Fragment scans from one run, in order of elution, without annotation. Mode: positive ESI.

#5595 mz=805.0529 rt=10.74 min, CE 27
-----
- 86.0960; I=15.9
- 146.9809; I=62.2
- 465.2347; I=4.7
- 599.4998; I=21.0
- 600.5032; I=4.3
- 621.4816; I=100.0
- 622.4848; I=21.8
- 745.4734; I=25.2
- 746.4767; I=6.1
-----

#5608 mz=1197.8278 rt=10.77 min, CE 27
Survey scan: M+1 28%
-----
- 563.2236; I=41.7
- 564.2271; I=100.0
- 565.2296; I=87.0
- 620.2894; I=40.5
- 621.2922; I=46.0
- 676.3514; I=38.3
- 677.3542; I=51.5
- 731.2924; I=31.9
- 732.4125; I=34.1
- 733.4166; I=47.2
-----

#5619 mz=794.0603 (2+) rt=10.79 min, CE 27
-----
- 146.9808; I=13.5
- 184.0721; I=100.0
- 604.5340; I=8.6
- 610.4849; I=7.3
- 621.4813; I=25.9
- 622.4847; I=9.3
- 745.4729; I=15.5
- 782.5647; I=9.0
- 804.5462; I=19.2
- 805.5495; I=8.1
-----

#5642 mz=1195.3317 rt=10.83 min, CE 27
-----
- 219.1728; I=22.1
- 563.2238; I=100.0
- 564.2273; I=16.6
- 619.2860; I=45.8
- 675.3482; I=41.6
- 676.3518; I=9.9
- 729.2858; I=25.9
- 731.4106; I=42.0
- 732.4141; I=11.2
- 787.4727; I=11.5
-----

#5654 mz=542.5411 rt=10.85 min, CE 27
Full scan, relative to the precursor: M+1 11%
-----
- 256.2617; I=6.4
- 257.2651; I=10.2
- 258.2683; I=4.4
- 284.2644; I=3.3
- 285.2960; I=4.3
- 286.2995; I=2.4
- 311.2924; I=3.2
- 312.2957; I=7.8
- 313.2987; I=6.0
- 542.5381; I=100.0
-----

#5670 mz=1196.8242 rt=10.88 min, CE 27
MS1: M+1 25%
-----
- 563.2236; I=69.1
- 564.2272; I=100.0
- 565.2300; I=48.2
- 620.2896; I=52.1
- 621.2922; I=28.3
- 676.3518; I=50.2
- 677.3552; I=35.4
- 730.2898; I=29.7
- 732.4142; I=52.7
- 733.4172; I=39.9
-----

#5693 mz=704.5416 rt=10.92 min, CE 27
-----
- 86.0962; I=2.2
- 184.0725; I=100.0
- 185.0752; I=14.7
-----

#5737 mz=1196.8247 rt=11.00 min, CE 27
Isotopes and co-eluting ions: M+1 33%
-----
- 179.1055; I=35.5
- 563.2234; I=79.4
- 564.2268; I=100.0
- 565.2300; I=54.0
- 620.2894; I=39.9
- 676.3508; I=45.1
- 677.3550; I=32.4
- 731.2928; I=34.2
- 732.4125; I=49.2
- 733.4164; I=38.5
-----

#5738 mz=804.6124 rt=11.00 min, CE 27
-----
- 86.0959; I=13.7
- 95.0851; I=2.1
- 146.9808; I=49.1
- 184.0720; I=20.3
- 197.0794; I=18.5
- 465.2343; I=4.0
- 599.4992; I=19.3
- 621.4810; I=100.0
- 745.4728; I=24.3
-----

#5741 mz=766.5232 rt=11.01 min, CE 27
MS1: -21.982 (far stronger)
-----
- 95.0851; I=6.3
- 120.9653; I=12.7
- 164.0072; I=27.1
- 184.0720; I=100.0
- 341.3025; I=36.7
- 577.5148; I=33.3
- 603.5217; I=13.5
- 624.5010; I=5.1
- 625.5109; I=71.1
- 723.4790; I=8.0
-----

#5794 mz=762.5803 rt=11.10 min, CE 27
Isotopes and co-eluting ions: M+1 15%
-----
- 86.0960; I=4.3
- 184.0721; I=100.0
- 185.0756; I=43.4
- 186.0764; I=46.8
- 187.0799; I=9.9
- 762.5756; I=3.1
-----

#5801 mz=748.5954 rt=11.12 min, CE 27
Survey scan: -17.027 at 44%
-----
- 86.0960; I=3.9
- 124.9988; I=2.3
- 184.0720; I=100.0
- 185.0755; I=36.6
- 186.0763; I=24.3
- 187.0799; I=3.4
-----

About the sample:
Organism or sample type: Helicoverpa armigera
MS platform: Thermo Fusion Tribrid Orbitrap
Time: late response (48 h)
Material: whole larvae
Method: positive mode
Medium: artificial diet
Treatment: artificial diet with rCanPI-7 protease inhibitor
Sample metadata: sample source: Late
Title: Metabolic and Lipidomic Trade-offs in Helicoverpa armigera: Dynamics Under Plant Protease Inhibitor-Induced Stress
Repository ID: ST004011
